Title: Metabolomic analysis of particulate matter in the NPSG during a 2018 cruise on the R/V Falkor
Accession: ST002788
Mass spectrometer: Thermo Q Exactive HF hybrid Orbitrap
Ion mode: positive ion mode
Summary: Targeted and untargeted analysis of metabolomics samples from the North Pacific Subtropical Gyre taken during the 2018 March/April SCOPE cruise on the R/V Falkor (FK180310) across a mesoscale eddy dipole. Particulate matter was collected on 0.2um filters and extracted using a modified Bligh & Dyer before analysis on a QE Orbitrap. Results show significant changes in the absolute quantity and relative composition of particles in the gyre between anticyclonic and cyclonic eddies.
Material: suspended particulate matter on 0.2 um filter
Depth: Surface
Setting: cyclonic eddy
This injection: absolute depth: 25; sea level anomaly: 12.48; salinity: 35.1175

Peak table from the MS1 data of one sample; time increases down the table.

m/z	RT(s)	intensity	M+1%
415.194	298	4.9e4	-
202.108	298	4.6e4	-
374.217	298	9.5e4	-
152.128	298	6.8e4	-
357.152	298	6.6e4	-
397.184	298	5.3e4	-
123.007	298	4.8e4	-
130.050	299	7.1e4	-
463.140	299	6.8e4	-
382.207	299	4.5e4	-
278.211	299	4.3e4	-
715.026	300	7.5e4	-
108.081	300	7.0e4	-
343.212	300	6.9e4	-
443.226	300	5.0e4	-
102.034	301	9.9e4	-
124.004	302	6.1e4	-
76.111	303	2.6e5	-
165.071	303	1.1e5	-
76.027	304	1.9e5	-
76.041	304	1.2e5	-
178.123	305	8.6e4	-
465.045	306	2.6e5	-
117.103	306	1.3e5	-
76.042	306	1.2e5	-
153.151	306	3.0e5	-
76.059	306	1.1e5	-
403.130	307	2.6e5	-
76.125	307	2.5e5	-
491.060	307	1.6e5	-
60.045	308	2.7e5	-
240.077	308	2.1e5	-
181.022	308	1.6e5	-
151.282	308	1.5e5	-
94.547	308	1.3e5	-
206.035	308	1.3e5	-
75.905	309	3.3e5	-
150.665	309	2.9e5	-
151.625	309	2.8e5	-
98.058	309	2.3e5	-
